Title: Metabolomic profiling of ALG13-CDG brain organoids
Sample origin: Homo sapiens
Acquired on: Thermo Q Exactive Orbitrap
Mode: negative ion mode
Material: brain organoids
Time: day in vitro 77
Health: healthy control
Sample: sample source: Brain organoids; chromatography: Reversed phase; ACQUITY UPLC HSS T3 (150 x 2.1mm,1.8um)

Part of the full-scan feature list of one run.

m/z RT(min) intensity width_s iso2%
479.313 28.13 1.1e6 16 -
142.124 28.14 1.6e7 3 -
341.244 28.14 1.3e7 11 -
327.228 28.14 7.2e5 13 -
282.197 28.15 5.8e5 11 -
383.291 28.15 5.5e5 24 -
252.197 28.16 6.3e6 13 -
330.228 28.16 3.2e6 16 -
284.214 28.16 1.7e6 3 -
583.433 28.16 6.6e5 5 -
437.338 28.16 5.1e5 13 -
328.212 28.18 8.3e6 14 -
183.139 28.18 1.9e6 15 -
370.223 28.18 1.8e6 11 -
283.204 28.18 7.0e5 10 -
531.381 28.18 5.4e5 7 -
248.165 28.19 1.5e7 12 -
318.183 28.19 7.0e6 13 32
509.360 28.19 4.9e6 13 5
565.423 28.19 2.2e6 7 -
384.238 28.19 9.4e5 16 -
398.254 28.19 6.6e5 20 -
442.317 28.19 5.4e5 11 -
454.354 28.19 4.9e5 7 -
139.077 28.20 9.2e6 11 -
370.259 28.20 1.3e6 16 -
328.249 28.21 7.7e6 13 -
299.233 28.21 5.3e6 14 -
386.254 28.21 8.5e5 15 -
126.092 28.21 8.2e5 13 -
111.082 28.21 7.5e5 16 -
372.238 28.21 8.6e5 20 -
567.439 28.21 5.3e5 12 -
282.199 28.22 9.7e5 10 -
495.344 28.22 5.0e5 17 -
409.307 28.23 1.0e7 10 3
368.244 28.24 1.4e6 74 -
692.521 28.24 8.9e5 7 -
324.217 28.25 3.6e6 13 -
405.260 28.25 5.4e5 13 -
417.275 28.25 5.1e5 38 -
344.243 28.26 1.7e7 17 2
325.249 28.26 1.2e7 12 2
265.228 28.26 3.7e6 13 -
511.376 28.26 9.2e5 17 -
427.281 28.27 2.5e6 16 -
409.270 28.27 1.1e6 14 -
439.318 28.27 6.1e5 18 -
309.254 28.28 8.4e5 12 -
347.233 28.28 6.7e5 11 -
252.160 28.29 2.0e6 13 -
279.207 28.29 1.0e6 25 -
328.223 28.30 1.4e6 16 -
320.199 28.31 1.5e6 17 -
293.179 28.31 6.6e5 9 -
322.196 28.31 5.8e5 14 -
373.262 28.31 5.2e5 11 -
337.285 28.33 4.5e6 12 -
310.238 28.33 3.1e6 10 -
220.134 28.33 1.9e6 12 -
294.207 28.34 1.2e6 14 -
264.197 28.35 6.2e6 14 -
287.234 28.36 4.9e5 11 -
358.259 28.37 4.5e6 14 -
313.078 28.37 2.0e6 10 -
309.207 28.37 1.6e6 10 -
361.270 28.37 6.7e5 12 -
428.285 28.37 5.9e5 16 -
285.207 28.38 2.3e6 10 -
295.239 28.38 7.8e5 11 -
463.318 28.39 1.5e6 14 -
371.327 28.41 4.1e6 13 -
332.222 28.42 1.2e6 13 -
169.017 28.43 1.2e6 356 -
419.105 28.44 7.4e5 36 -
392.364 28.45 8.7e5 10 -
452.386 28.45 7.0e5 11 -
314.233 28.45 3.9e6 12 -
407.291 28.45 1.3e6 15 -
254.212 28.46 7.8e5 9 -
425.302 28.47 4.2e6 12 -
270.207 28.47 1.6e6 13 -
351.264 28.48 1.5e7 12 -
268.228 28.48 1.5e6 13 -
128.108 28.50 2.1e6 13 -
269.212 28.51 1.4e6 10 -
222.150 28.51 1.3e6 14 -
387.241 28.51 6.0e5 14 -
355.296 28.51 5.3e5 16 -
453.370 28.52 9.9e6 14 4
393.348 28.52 5.5e6 14 -
349.285 28.52 7.3e5 21 -
439.354 28.52 5.0e5 14 -
429.325 28.53 8.9e5 10 -
435.323 28.53 5.2e5 14 -
257.212 28.55 5.6e5 11 -
130.944 28.56 1.6e7 9 -
266.212 28.56 1.4e7 14 -
312.217 28.56 2.8e6 15 -
393.275 28.56 2.2e6 12 -
302.189 28.56 1.9e6 14 35
533.433 28.56 8.1e5 11 -
185.155 28.60 2.6e6 14 -
423.286 28.60 1.6e6 12 -
451.318 28.60 1.1e6 23 -
362.196 28.60 9.8e5 10 -
363.264 28.61 1.4e6 13 -
346.201 28.62 3.2e6 13 -
130.944 28.63 1.6e7 12 -
233.154 28.63 3.1e6 12 -
477.297 28.63 5.6e5 12 -
195.139 28.63 5.3e5 12 -
411.286 28.64 2.5e6 57 -
370.259 28.64 1.8e6 13 -
309.254 28.65 9.3e5 14 -
369.275 28.66 4.6e6 14 -
477.334 28.66 1.7e6 13 -
382.259 28.67 7.3e5 28 -
342.228 28.68 1.1e7 14 2
464.302 28.68 1.4e6 12 -
350.233 28.68 1.2e6 15 -
322.238 28.68 9.5e5 22 -
493.365 28.68 8.9e5 18 -
302.233 28.69 9.9e5 14 -
375.264 28.70 7.0e5 11 -
401.302 28.71 1.1e6 13 -
295.238 28.71 9.4e5 12 -
234.186 28.72 3.1e6 12 -
423.322 28.73 1.1e6 36 -
323.233 28.73 7.2e5 14 -
398.291 28.74 1.3e6 25 -
384.275 28.76 1.1e6 21 -
299.233 28.78 2.5e6 15 -
354.264 28.78 1.9e6 25 -
371.254 28.78 1.1e6 18 -
415.317 28.79 1.7e6 27 -
457.328 28.79 6.5e5 12 -
262.181 28.80 9.8e5 15 -
352.248 28.81 2.0e6 19 -
279.196 28.81 6.0e5 10 -
396.275 28.82 1.3e6 48 -
444.308 28.83 1.6e6 18 -
399.286 28.84 4.3e6 12 -
346.259 28.84 1.5e6 12 -
480.345 28.84 9.8e5 12 -
379.260 28.84 6.4e5 29 -
269.212 28.85 6.9e5 17 -
384.286 28.86 7.3e5 18 -
130.944 28.88 1.5e7 9 -
296.223 28.88 1.2e6 14 -
419.291 28.88 1.2e6 47 -
254.249 28.89 6.1e5 8 -
357.275 28.91 3.1e6 12 -
311.222 28.92 1.7e6 10 -
336.301 28.92 6.4e5 14 -
197.155 28.95 1.4e6 26 -
339.264 28.95 1.1e6 14 -
321.173 28.95 6.5e5 10 -
401.338 28.96 1.6e6 14 -
130.944 28.97 1.5e7 5 -
141.017 28.97 1.3e7 7 -
340.212 28.97 1.4e6 16 -
400.307 28.97 6.4e5 13 -
340.248 28.98 8.9e5 30 -
206.155 28.98 8.4e5 20 -
392.244 29.00 5.1e5 12 -
343.296 29.01 7.0e5 13 -
466.365 29.03 7.1e5 12 -
437.338 29.06 3.0e6 12 -
399.322 29.07 3.7e6 18 -
267.216 29.07 1.5e6 16 -
359.254 29.08 1.5e6 14 -
263.165 29.08 7.1e5 11 -
309.174 29.09 3.9e6 9 -
362.269 29.09 6.0e5 19 -
339.301 29.10 8.4e5 17 -
221.155 29.10 6.9e5 11 -
295.227 29.11 1.8e6 12 -
441.297 29.12 1.6e6 13 -
475.318 29.12 5.3e5 17 -
465.334 29.13 2.7e6 12 -
433.307 29.14 2.8e6 10 -
493.329 29.15 7.9e5 12 -
453.297 29.16 7.9e5 13 -
279.163 29.16 7.6e5 10 -
434.302 29.16 6.7e5 12 -
425.302 29.17 1.4e7 12 3
401.257 29.17 1.5e6 13 -
367.296 29.17 5.7e5 28 -
592.434 29.18 5.9e5 12 -
477.334 29.19 1.4e6 23 -
323.233 29.19 1.3e6 11 -
271.228 29.19 3.4e6 13 -
338.269 29.20 7.9e5 21 -
307.275 29.21 5.4e5 13 -
399.286 29.22 2.6e6 14 -
336.254 29.22 1.5e6 38 -
405.312 29.22 5.3e5 23 -
312.171 29.23 3.4e6 3 -
393.348 29.23 3.3e6 23 -
185.155 29.23 1.9e6 11 -
409.343 29.23 1.1e6 13 -
479.386 29.23 6.9e5 28 -
130.944 29.24 1.4e7 6 -
330.228 29.25 1.1e6 16 -
268.228 29.26 5.8e6 10 -
424.343 29.27 8.6e5 18 -
275.168 29.27 7.5e5 9 -
258.207 29.27 6.0e5 11 -
367.260 29.29 2.9e6 14 -
353.199 29.29 2.4e6 9 -
252.160 29.29 2.2e6 11 -
403.237 29.29 5.5e5 7 -
427.281 29.30 4.5e6 12 -
385.307 29.30 3.2e6 12 -
447.323 29.30 2.3e6 11 -
491.349 29.30 5.3e5 95 -
325.285 29.31 1.5e6 12 -
441.333 29.33 7.6e5 16 -
320.306 29.34 2.0e6 14 -
321.210 29.34 9.9e5 10 -
365.280 29.35 6.1e6 16 -
412.270 29.35 2.3e6 11 -
380.328 29.35 1.2e6 13 -
347.269 29.35 1.0e6 12 -
393.312 29.35 5.7e5 18 -
309.254 29.35 5.2e5 13 -
293.187 29.36 5.5e5 12 -
415.317 29.38 1.5e6 14 -
180.176 29.39 6.7e5 9 -
371.291 29.40 1.4e7 10 2
284.223 29.40 2.9e6 20 -
397.226 29.40 9.7e5 10 -
373.270 29.40 5.3e5 44 -
334.238 29.41 2.8e6 10 -
386.291 29.42 4.0e6 11 -
414.333 29.42 6.6e5 14 -
130.944 29.43 1.4e7 4 -
369.275 29.44 4.5e6 12 -
464.302 29.45 1.1e6 12 -
429.297 29.45 1.0e6 15 -
75.009 29.47 1.9e6 3 -
402.276 29.47 5.5e5 10 -
357.275 29.49 5.9e6 12 -
382.259 29.49 9.4e5 12 -
313.238 29.49 9.0e5 11 -
297.254 29.49 5.9e5 12 -
332.244 29.49 5.4e5 12 -
184.134 29.50 5.8e5 13 -
223.170 29.50 5.7e5 10 -
353.280 29.52 2.5e6 13 -
536.407 29.52 8.7e5 26 -
337.285 29.54 1.7e6 13 -
366.264 29.56 1.6e6 12 -
397.307 29.56 1.4e6 13 -
451.354 29.56 1.1e6 13 -
341.127 29.57 2.4e6 14 10
529.302 29.58 3.0e6 9 -
449.302 29.58 2.2e6 12 -
250.145 29.59 1.8e6 12 -
430.329 29.59 1.3e6 31 -
415.354 29.59 1.1e6 20 -
377.317 29.59 6.0e5 11 -
359.254 29.60 1.1e6 13 -
293.179 29.61 3.4e6 9 -
430.365 29.62 6.5e6 12 3
370.343 29.62 1.5e6 12 -
262.181 29.64 7.8e5 14 -
578.491 29.64 6.3e5 37 -
130.944 29.65 1.3e7 6 -
270.207 29.65 1.0e6 13 -
321.219 29.66 1.2e6 9 -
295.202 29.66 8.3e5 16 -
336.217 29.66 5.7e5 12 -
507.273 29.66 5.7e5 11 -
199.170 29.67 6.6e6 10 -
466.365 29.67 5.6e5 12 -
297.243 29.68 2.7e6 14 -
421.307 29.68 1.3e6 17 -
324.254 29.68 1.1e6 16 -
326.187 29.69 4.0e6 4 5
362.254 29.72 3.6e6 14 -
205.160 29.72 2.9e6 12 -
439.318 29.72 1.3e6 27 -
269.187 29.72 6.7e5 10 -
165.041 29.74 2.6e6 9 -
379.296 29.74 1.1e6 14 -
346.249 29.76 1.8e6 12 -
428.313 29.77 1.3e6 10 -
414.286 29.77 1.0e6 14 -
542.454 29.77 6.8e5 46 -
455.349 29.77 5.0e5 19 -
130.944 29.78 1.2e7 4 -
380.280 29.80 7.2e6 10 -
192.139 29.80 9.7e5 12 -
356.235 29.80 5.7e5 8 -
399.286 29.81 1.1e6 15 -
320.259 29.81 6.8e5 12 -
413.302 29.82 1.7e7 11 2
272.223 29.82 3.6e6 10 -
139.077 29.82 2.9e6 11 -
389.257 29.82 1.7e6 10 30
213.197 29.82 6.3e5 13 -
296.223 29.84 2.4e6 12 -
482.360 29.84 5.6e5 13 -
465.334 29.86 1.3e6 21 -
130.944 29.87 1.3e7 8 -
340.248 29.87 9.9e5 12 -
319.227 29.87 6.1e5 17 -
422.338 29.87 5.4e5 14 -
320.199 29.87 5.2e5 12 -
284.223 29.88 5.4e6 13 -
330.228 29.88 8.4e5 14 -
247.170 29.88 7.1e5 9 -
400.306 29.89 4.9e6 12 -
347.269 29.89 8.2e5 12 -
653.301 29.89 7.9e5 9 -
429.333 29.90 2.0e6 11 9
407.291 29.90 1.1e6 13 -
129.056 29.93 2.5e6 17 -
453.333 29.93 2.3e6 10 -
297.254 29.93 1.3e6 12 -
227.213 29.93 7.2e5 13 -
424.343 29.94 1.7e6 16 12
433.307 29.95 2.5e6 11 -
441.297 29.95 9.9e5 13 -
337.205 29.95 6.1e5 10 -
421.379 29.95 2.7e6 16 -
397.307 29.97 2.5e6 13 -
337.285 29.97 1.4e6 14 -
424.306 29.97 1.0e6 17 -
371.291 29.98 2.6e6 10 -
332.270 29.98 6.9e5 35 -
362.269 29.98 6.5e5 28 -
402.286 29.98 5.1e5 28 -
335.270 30.00 1.3e6 17 -
550.459 30.01 1.2e6 10 -
391.332 30.02 5.2e5 18 -
130.944 30.05 1.2e7 3 -
339.199 30.05 1.2e7 11 4
485.360 30.05 1.3e6 15 -
531.318 30.05 6.1e5 10 -
505.302 30.07 2.4e6 10 -
483.344 30.07 1.3e6 22 -
461.152 30.08 3.7e6 47 -
413.338 30.08 1.4e6 13 -
353.316 30.08 6.5e5 13 -
366.264 30.08 6.5e5 12 -
500.371 30.08 5.1e5 32 -
380.280 30.09 1.4e7 10 3
130.944 30.09 1.3e7 11 -
376.270 30.09 3.6e6 12 -
401.130 30.09 1.8e6 39 13
320.259 30.09 1.3e6 9 -
356.235 30.09 8.3e5 10 38
463.149 30.09 5.6e5 41 -
368.280 30.10 1.3e6 13 -
509.289 30.11 1.7e6 10 -
269.187 30.11 5.3e5 10 -
213.186 30.12 1.5e6 24 -
467.349 30.12 1.4e6 17 -
437.108 30.12 5.2e5 33 -
272.223 30.13 2.6e6 10 -
271.228 30.13 2.6e6 16 16
653.301 30.13 8.1e5 8 -
462.152 30.13 6.0e5 41 -
212.165 30.14 1.9e6 16 -
484.376 30.14 5.5e5 13 -
299.233 30.15 4.1e6 10 -
369.275 30.16 2.9e6 12 -
342.264 30.16 1.1e6 10 -
225.186 30.16 9.5e5 15 -
429.297 30.17 2.0e6 10 -
455.328 30.18 8.2e5 10 -
370.279 30.19 6.0e5 11 -
405.287 30.20 1.2e6 9 -
405.311 30.21 7.5e5 12 -
142.124 30.21 4.3e6 11 -
365.280 30.21 1.6e6 13 -
481.329 30.21 1.1e6 12 -
386.291 30.21 9.8e5 12 58
340.285 30.21 5.9e5 10 -
283.239 30.22 4.2e6 12 -
197.155 30.22 2.2e6 10 -
376.262 30.22 1.5e6 9 37
393.312 30.24 2.1e6 12 -
493.329 30.24 9.7e5 9 -
441.370 30.24 7.7e5 15 -
332.270 30.26 9.1e5 16 -
411.286 30.26 8.8e5 13 -
442.292 30.26 6.1e5 10 -
130.944 30.27 1.1e7 6 -
299.259 30.27 1.3e6 16 -
284.223 30.29 5.2e6 10 -
319.227 30.29 1.4e6 13 -
487.354 30.29 5.7e5 24 -
384.254 30.29 5.1e5 10 -
431.313 30.30 1.5e6 10 -
345.194 30.30 6.6e5 10 -
351.253 30.32 9.0e5 11 -
